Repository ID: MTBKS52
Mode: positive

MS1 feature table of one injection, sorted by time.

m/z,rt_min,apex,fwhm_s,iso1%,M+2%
640.120,14.30,9.1e0,5,-,-
271.100,14.31,4.5e1,15,-,-
1023.472,14.32,1.6e1,3,-,-
101.510,14.32,1.2e1,10,-,-
338.282,14.32,5.1e0,3,-,-
142.996,14.32,1.6e1,4,-,-
292.112,14.32,8.1e0,3,-,-
312.266,14.33,2.9e1,4,-,-
570.480,14.33,1.2e1,5,-,-
117.965,14.33,1.0e1,4,-,-
503.223,14.34,1.0e1,7,-,-
521.220,14.34,5.1e0,6,-,-
145.957,14.35,2.8e1,15,-,-
688.142,14.35,1.0e1,5,-,-
576.553,14.35,6.9e0,4,-,-
161.978,14.35,6.1e0,5,-,-
682.144,14.36,1.0e1,4,-,-
492.462,14.36,8.3e0,5,-,-
186.984,14.37,3.0e1,5,-,-
1021.445,14.38,1.8e1,3,-,-
378.359,14.38,1.4e1,3,-,-
702.545,14.38,1.1e1,3,-,-
452.412,14.38,1.1e1,6,-,-
101.005,14.38,9.1e0,5,-,-
568.614,14.38,6.3e0,4,-,-
502.750,14.38,6.1e0,4,-,-
507.272,14.38,2.7e1,10,-,-
506.266,14.38,2.4e1,5,-,-
142.992,14.38,1.4e1,6,-,-
318.575,14.38,7.1e0,3,-,-
689.134,14.38,5.2e0,4,-,-
537.200,14.39,2.1e1,6,-,-
438.380,14.39,9.1e0,8,-,-
540.195,14.40,3.9e1,11,-,-
223.990,14.40,3.0e1,10,-,-
269.095,14.40,1.3e1,4,-,-
138.978,14.40,9.1e0,6,-,-
539.714,14.40,9.1e0,5,-,-
101.967,14.40,7.1e0,4,-,-
243.889,14.41,4.3e1,7,-,-
645.119,14.41,6.1e0,5,-,-
578.565,14.41,5.7e0,4,-,-
449.267,14.42,3.8e1,10,-,-
711.217,14.42,9.1e0,9,-,-
606.602,14.42,8.1e0,4,-,-
182.189,14.42,6.1e0,4,-,-
270.602,14.43,2.2e1,6,-,-
144.987,14.43,1.5e1,6,-,-
578.209,14.43,2.0e1,3,-,-
1025.473,14.43,9.0e0,4,-,-
746.563,14.43,8.1e0,4,-,-
291.123,14.43,8.0e0,4,-,-
487.355,14.43,7.1e0,4,-,-
685.137,14.44,2.1e1,12,-,-
338.345,14.44,1.3e1,10,-,-
947.505,14.44,7.1e0,7,-,-
965.550,14.45,2.7e1,17,-,-
544.477,14.46,7.1e0,5,-,-
291.616,14.48,2.2e1,27,-,-
502.718,14.48,6.1e0,8,-,-
271.602,14.49,1.5e1,9,-,-
639.125,14.50,2.5e1,7,-,-
967.552,14.50,2.4e1,11,-,-
504.464,14.50,7.1e0,7,-,-
449.264,14.51,4.1e1,12,-,-
485.292,14.51,2.4e1,9,-,-
513.223,14.51,7.1e0,3,-,-
113.521,14.51,6.1e0,6,-,-
243.886,14.52,3.8e1,4,-,-
141.987,14.52,2.9e1,4,-,-
685.136,14.52,1.5e1,4,-,-
1021.456,14.52,1.3e1,5,-,-
101.008,14.52,1.2e1,5,-,-
546.507,14.52,6.1e0,5,-,-
114.018,14.53,7.1e0,6,-,-
149.022,14.54,7.1e0,3,-,-
302.982,14.54,3.9e1,5,-,-
223.994,14.54,2.5e1,5,-,-
312.267,14.54,2.4e1,6,-,-
687.136,14.54,1.9e1,5,-,-
103.959,14.54,6.1e0,7,-,-
290.616,14.55,3.3e1,8,-,-
542.212,14.55,2.7e1,6,-,-
115.966,14.55,2.2e1,19,-,-
641.131,14.55,1.9e1,8,-,-
243.893,14.56,4.8e1,3,-,-
540.198,14.56,3.8e1,15,-,-
314.285,14.56,2.9e1,3,-,-
144.985,14.56,1.2e1,6,-,-
578.568,14.56,1.0e1,6,-,-
684.137,14.56,9.1e0,4,-,-
245.886,14.57,2.5e1,5,-,-
110.020,14.57,1.6e1,8,-,-
466.408,14.57,9.3e0,4,-,-
182.966,14.58,3.9e1,13,-,-
291.899,14.58,6.2e0,5,-,-
507.279,14.59,3.4e1,7,-,-
965.542,14.59,2.3e1,5,-,-
508.471,14.59,1.4e1,3,-,-
271.098,14.60,3.9e1,12,23,-
